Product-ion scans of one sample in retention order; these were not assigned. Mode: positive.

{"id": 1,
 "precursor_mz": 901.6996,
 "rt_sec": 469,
 "Mz": [249.086,425.346,427.361,441.332,459.323,460.328,461.332,462.333,463.326,463.396,465.331,465.368,466.378,468.352,471.329,472.328,473.336,479.327,500.349,897.537,897.668,898.670,899.660],
 "relInt": [1,2,1,1,100,42,18,2,3,1,2,5,1,1,6,1,4,1,1,1,3,2,2]}

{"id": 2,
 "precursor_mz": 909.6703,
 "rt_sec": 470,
 "Mz": [233.090,247.069,249.091,359.198,361.215,437.334,441.371,445.365,453.336,459.326,460.324,461.334,462.324,465.341,465.375,466.366,467.347,469.359,471.237,471.323,472.326,473.337,474.337,475.302,475.363,476.376,477.291,477.338,479.351,481.364,487.346,493.372,907.571,907.647,907.697,909.668],
 "relInt": [3,6,2,3,5,3,2,2,2,100,28,7,2,5,5,5,3,3,2,27,11,21,6,3,4,2,2,6,5,3,2,2,2,3,3,12]}

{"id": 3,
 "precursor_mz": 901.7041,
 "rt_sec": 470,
 "Mz": [247.071,426.345,437.343,441.338,441.376,453.335,459.226,459.323,460.328,461.331,462.336,463.339,463.388,464.342,465.367,466.373,471.322,473.342,477.350,481.367,897.670,898.677,899.632,899.683,901.695],
 "relInt": [2,1,2,1,1,1,2,100,39,12,2,2,1,1,4,2,4,4,1,2,5,3,1,1,1]}

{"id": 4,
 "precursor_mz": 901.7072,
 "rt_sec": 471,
 "Mz": [283.128,359.196,425.339,441.371,442.371,443.374,447.256,449.299,450.344,455.357,459.322,460.327,461.280,461.334,462.332,463.312,464.340,465.370,466.375,467.335,467.371,468.347,471.307,475.339,477.344,481.341,482.361,483.371,897.655,898.688,899.647,899.760],
 "relInt": [1,1,1,6,3,1,1,1,1,1,100,36,2,10,5,2,3,9,3,1,3,2,2,2,2,1,1,1,3,2,1,1]}

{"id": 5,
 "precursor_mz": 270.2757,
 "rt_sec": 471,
 "Mz": [131.087,137.055,161.132,176.118,251.266],
 "relInt": [72,100,100,100,84]}

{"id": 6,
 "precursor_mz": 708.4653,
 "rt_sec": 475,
 "Mz": [93.069,111.046,182.052,205.099,206.163,207.078,227.130,241.042,254.139,256.131,263.197,277.126,302.210,305.133,306.138,309.153,346.212,392.180,408.234,409.288,423.357,460.307,465.308,466.367,480.248,512.315,517.382,518.344,532.363,554.390,693.465,705.392,705.462,705.496,706.450,708.463],
 "relInt": [9,9,7,7,10,7,9,8,10,10,8,8,10,7,7,11,10,7,8,13,11,7,7,8,7,14,7,8,10,8,7,16,31,28,66,100]}

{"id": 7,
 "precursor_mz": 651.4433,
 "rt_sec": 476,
 "Mz": [89.061,113.135,125.002,141.094,143.085,165.089,165.117,177.121,177.162,217.102,225.077,258.191,263.131,294.215,303.205,304.187,307.185,382.148,386.220,395.203,411.254,415.325,416.298,423.351,462.291,463.318,491.323,505.345,591.577,621.482,631.453,648.370,648.477,649.426,649.937,651.439],
 "relInt": [5,4,4,4,4,4,4,4,5,9,4,5,4,5,4,5,5,6,4,10,4,5,4,7,4,7,5,5,4,5,4,9,7,38,6,100]}

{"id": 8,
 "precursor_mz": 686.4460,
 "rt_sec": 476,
 "Mz": [83.086,93.070,109.061,109.098,125.101,139.085,171.116,188.105,209.075,211.097,267.129,311.272,329.169,329.200,387.259,396.350,408.731,433.220,449.270,455.396,509.488,513.319,514.307,514.485,525.372,605.317,610.477,637.710,651.438,673.467,683.376,683.486,683.966,684.462,684.516,686.453],
 "relInt": [8,7,7,9,7,13,8,11,11,11,9,8,7,8,10,8,8,7,8,8,8,8,7,8,9,9,8,10,10,11,17,16,10,21,12,100]}

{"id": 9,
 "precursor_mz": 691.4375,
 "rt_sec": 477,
 "Mz": [87.046,97.062,125.096,133.089,175.125,187.107,189.125,194.136,209.090,211.095,227.125,245.193,247.159,254.202,267.156,268.070,271.166,303.050,397.173,408.275,411.139,417.348,421.334,435.192,436.220,452.306,453.265,457.318,503.337,505.347,611.476,676.451,687.953,688.486,689.464,691.444],
 "relInt": [2,2,5,2,3,3,3,2,4,2,7,2,2,2,2,3,3,2,2,2,2,3,2,4,2,2,2,2,5,13,2,2,4,4,15,100]}

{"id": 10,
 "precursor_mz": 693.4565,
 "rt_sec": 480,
 "Mz": [145.093,193.085,198.126,209.079,227.127,233.098,237.189,259.172,295.158,435.198,437.213,438.228,459.278,463.249,485.351,493.387,495.247,497.344,503.341,505.348,506.364,533.349,538.436,592.429,617.461,618.406,655.321,673.646,676.440,677.512,689.491,690.475,690.535,691.356,691.443,693.458],
 "relInt": [2,2,2,4,2,1,2,1,2,3,3,2,1,1,1,1,1,1,2,13,3,2,1,2,1,2,1,2,1,1,1,7,4,1,26,100]}

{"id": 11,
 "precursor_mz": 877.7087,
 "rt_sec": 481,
 "Mz": [123.084,233.192,287.236,337.251,419.355,437.334,439.357,440.284,440.359,441.371,442.333,442.377,445.336,447.361,449.342,453.328,455.347,456.356,465.373,875.575,875.612],
 "relInt": [1,1,2,1,1,2,100,1,30,13,2,1,1,1,2,2,6,2,1,1,1]}

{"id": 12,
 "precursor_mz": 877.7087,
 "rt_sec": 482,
 "Mz": [149.096,163.113,163.147,231.173,233.153,287.238,415.359,433.333,435.321,435.364,437.327,439.357,440.360,441.367,442.364,445.334,449.337,451.330,453.339,455.350,456.345,479.351,874.578,875.526,877.718],
 "relInt": [2,1,1,1,3,2,1,1,2,1,4,100,26,14,2,1,2,1,2,6,2,1,1,1,2]}

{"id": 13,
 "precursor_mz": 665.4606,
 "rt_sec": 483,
 "Mz": [123.082,124.993,125.094,126.101,137.099,163.072,164.159,169.063,184.074,209.080,233.026,249.155,250.229,259.119,262.227,297.197,317.249,330.171,346.214,351.215,385.353,409.217,411.235,474.380,478.308,478.363,484.361,505.344,505.383,506.355,645.489,647.388,661.966,662.459,663.451,665.461],
 "relInt": [3,2,3,3,2,2,2,2,10,4,3,2,3,2,2,2,2,3,2,3,3,5,3,3,3,3,4,3,2,5,4,2,2,7,19,100]}

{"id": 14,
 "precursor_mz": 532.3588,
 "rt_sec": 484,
 "Mz": [103.071,133.089,139.146,146.093,173.094,211.098,228.128,245.143,251.127,252.117,252.234,259.099,289.212,297.168,313.271,317.136,331.179,331.339,361.352,363.143,371.110,376.159,393.182,407.260,407.302,417.264,474.385,495.311,512.416,513.383,514.169,520.146,521.378,529.381,530.378,532.358],
 "relInt": [8,5,5,5,5,6,4,9,8,5,7,4,4,4,6,4,5,4,5,4,6,5,4,4,4,5,6,5,7,6,5,4,5,12,7,100]}

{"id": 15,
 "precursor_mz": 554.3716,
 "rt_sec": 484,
 "Mz": [95.082,96.088,97.068,107.082,127.148,145.105,149.095,150.110,154.121,155.097,166.090,167.075,184.050,189.160,233.159,239.231,289.219,297.244,301.198,335.261,381.360,385.347,407.316,423.358,487.436,493.380,495.426,518.363,521.861,539.065,539.373,551.336,551.390,552.327,552.389,554.369],
 "relInt": [6,5,7,5,7,6,5,5,6,6,8,8,6,6,6,6,5,7,7,5,7,5,6,5,7,5,6,5,5,7,5,8,40,5,19,100]}

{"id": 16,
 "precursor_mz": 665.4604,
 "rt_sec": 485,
 "Mz": [81.069,93.071,113.142,127.108,135.122,151.073,153.092,183.097,184.070,190.059,204.132,211.089,225.109,279.158,291.222,323.262,381.002,393.282,408.757,409.217,423.375,439.215,445.124,455.368,477.360,496.256,504.332,505.341,603.477,645.542,651.501,661.484,662.439,662.507,663.458,665.463],
 "relInt": [2,2,3,2,2,2,2,2,3,2,2,2,2,2,2,2,2,2,2,3,2,2,2,4,6,2,2,5,2,2,2,2,2,2,26,100]}

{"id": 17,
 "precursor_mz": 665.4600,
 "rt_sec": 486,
 "Mz": [101.078,121.102,137.059,143.102,149.057,164.067,171.102,184.070,211.096,225.100,241.142,249.111,252.131,265.124,303.102,307.160,356.324,363.255,409.224,437.149,438.787,455.379,461.232,465.357,475.229,477.353,478.367,479.429,501.403,505.355,537.409,604.496,662.433,662.484,663.439,665.457],
 "relInt": [2,2,2,2,2,2,2,2,3,2,2,2,2,2,2,3,3,2,4,2,2,3,2,2,2,2,2,2,2,4,2,3,2,3,11,100]}

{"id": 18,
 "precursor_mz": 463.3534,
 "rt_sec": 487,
 "Mz": [81.076,91.056,98.984,127.072,133.096,138.136,153.085,167.143,174.132,193.091,197.082,209.030,213.165,266.221,271.219,279.107,301.288,352.282,371.357,373.301,379.411,394.107,405.228,410.350,415.358,424.360,428.363,438.192,443.328,443.370,445.318,447.358,447.435,460.347,461.349,463.354],
 "relInt": [4,2,3,3,3,3,3,3,4,3,3,2,3,3,3,3,3,3,2,3,3,3,3,3,3,3,3,3,3,4,5,3,4,5,21,100]}

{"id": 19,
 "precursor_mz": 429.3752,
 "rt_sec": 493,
 "Mz": [83.086,93.069,95.082,97.062,109.101,110.102,119.084,123.111,133.107,138.133,147.120,151.144,161.097,183.116,189.163,199.015,205.179,211.155,229.155,245.185,253.190,261.187,267.276,271.204,272.211,299.276,319.180,393.380,409.347,409.364,411.357,412.360,413.349,427.281,427.360,429.372],
 "relInt": [5,4,5,10,57,6,4,4,6,3,4,5,5,4,3,3,3,3,6,3,3,4,5,5,3,3,4,9,4,5,29,7,4,4,59,100]}

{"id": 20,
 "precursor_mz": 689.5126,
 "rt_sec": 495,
 "Mz": [87.047,117.072,131.080,157.087,171.101,183.103,195.096,204.140,207.127,210.065,221.233,266.147,281.243,287.195,301.218,339.146,396.234,397.246,417.223,424.318,434.281,466.673,491.370,587.506,624.906,633.452,651.924,669.461,674.437,686.309,686.504,686.577,687.290,687.429,687.464,689.522],
 "relInt": [6,5,5,5,5,7,8,5,6,5,5,5,5,7,7,5,5,6,5,7,5,5,5,8,5,6,6,5,5,10,8,11,5,14,17,100]}

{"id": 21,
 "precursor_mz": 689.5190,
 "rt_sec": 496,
 "Mz": [139.097,156.087,184.076,204.153,205.097,215.108,248.165,263.123,283.153,287.125,290.257,330.177,352.152,371.200,395.329,417.273,425.366,429.089,437.305,451.354,456.324,460.276,497.376,508.247,517.350,520.395,537.368,646.335,652.425,686.449,686.572,687.355,687.437,687.504,687.563,689.510],
 "relInt": [10,6,5,7,4,5,6,6,5,4,5,7,4,5,6,7,6,5,6,5,6,6,5,5,6,5,6,5,5,10,6,18,19,12,6,100]}

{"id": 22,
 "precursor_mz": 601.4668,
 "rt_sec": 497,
 "Mz": [115.076,123.112,127.040,134.091,139.109,160.908,215.152,215.175,247.125,251.120,267.214,275.939,301.287,314.179,318.183,323.184,328.290,337.282,345.238,349.354,369.341,397.358,415.219,427.352,469.376,478.294,480.086,482.346,489.374,522.776,537.349,562.466,598.439,599.410,599.465,601.466],
 "relInt": [4,4,4,4,4,3,5,3,4,3,3,5,3,4,4,4,3,3,3,4,6,3,4,3,3,4,3,4,3,3,4,4,5,10,9,100]}

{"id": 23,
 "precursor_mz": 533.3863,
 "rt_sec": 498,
 "Mz": [86.097,141.165,161.094,189.016,191.102,191.179,222.996,225.042,243.067,243.211,250.249,263.160,277.103,281.293,283.192,296.200,299.307,334.110,361.320,422.253,430.371,438.353,448.419,457.295,463.355,471.222,473.324,477.390,491.083,496.236,513.436,514.390,531.347,531.401,531.432,533.382],
 "relInt": [6,6,9,7,7,7,5,13,9,7,7,7,6,9,12,7,8,6,9,11,9,8,8,8,10,6,6,5,9,9,5,8,9,27,47,100]}

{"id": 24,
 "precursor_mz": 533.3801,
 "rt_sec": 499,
 "Mz": [90.974,107.086,123.040,137.057,138.098,177.125,190.899,191.184,198.905,206.084,218.160,231.213,233.157,254.284,277.142,280.264,287.164,291.278,293.018,299.207,311.044,314.241,314.286,333.271,385.192,399.367,411.347,419.321,439.210,445.244,502.854,530.404,531.337,531.399,531.483,533.382],
 "relInt": [5,5,5,7,6,4,4,5,5,6,5,4,6,4,5,6,8,4,4,7,4,5,4,5,4,4,6,4,5,4,5,5,11,24,4,100]}

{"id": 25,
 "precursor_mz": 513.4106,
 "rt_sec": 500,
 "Mz": [117.093,131.069,145.068,167.108,173.078,175.129,191.868,192.111,209.115,229.095,233.118,233.159,237.238,241.103,246.173,249.184,255.238,265.264,285.104,289.131,291.196,291.262,322.823,331.210,358.887,362.162,466.405,467.836,478.369,493.379,494.365,495.405,496.345,510.377,511.376,511.431],
 "relInt": [48,52,46,76,59,43,39,57,96,48,43,52,41,43,83,43,61,41,41,39,46,48,48,46,48,72,46,52,50,54,89,57,43,96,100,57]}

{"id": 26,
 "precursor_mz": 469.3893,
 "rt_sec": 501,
 "Mz": [127.078,133.101,143.085,149.092,155.077,176.149,215.089,247.070,266.098,279.150,325.127,327.303,335.207,351.281,352.379,385.812,424.253,433.369,435.415,451.408,467.261,467.354,469.386],
 "relInt": [6,5,4,6,5,5,3,4,3,4,5,4,5,6,3,4,6,5,4,6,3,4,100]}

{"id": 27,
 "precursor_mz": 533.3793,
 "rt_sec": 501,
 "Mz": [123.119,135.117,145.098,170.071,188.106,204.919,223.206,224.131,233.169,238.188,239.194,248.173,249.103,257.047,264.201,275.133,276.246,279.187,281.039,282.266,317.210,334.196,358.321,393.198,425.967,478.374,515.385,516.230,516.357,523.459,531.268,531.346,531.384,531.439,533.383],
 "relInt": [5,4,3,5,5,3,3,3,4,3,3,4,2,6,3,3,6,2,3,3,3,4,3,4,2,3,2,3,3,3,3,3,8,4,100]}

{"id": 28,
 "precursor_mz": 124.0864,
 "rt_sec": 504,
 "Mz": [83.060,124.086],
 "relInt": [12,100]}

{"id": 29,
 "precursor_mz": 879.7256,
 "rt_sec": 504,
 "Mz": [134.108,145.099,149.096,157.098,157.120,182.976,185.086,209.143,253.177,261.068,373.231,429.372,431.270,439.319,448.361,449.322,451.356,452.360,453.365,469.373,469.417,481.347,481.375,494.278,509.328,539.300,560.261,613.144,827.246,858.832,875.586,876.559,876.619,877.585,878.057,879.726],
 "relInt": [6,7,7,8,7,6,7,8,7,9,7,7,7,6,6,9,100,28,7,35,7,7,7,6,6,7,8,6,7,6,12,8,15,17,6,15]}

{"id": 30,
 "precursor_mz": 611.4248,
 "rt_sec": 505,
 "Mz": [119.083,122.105,126.084,141.128,143.104,173.157,185.133,231.193,256.915,271.245,279.062,279.192,279.225,285.202,291.209,293.087,299.088,304.136,329.235,365.166,369.152,375.322,411.368,412.365,423.322,423.358,424.363,467.334,543.258,549.493,564.487,593.446,595.370,609.374,609.439,611.424],
 "relInt": [12,9,9,8,9,8,16,8,8,9,11,10,9,18,8,12,8,8,14,10,9,9,16,10,8,18,14,12,10,9,9,10,9,100,36,73]}
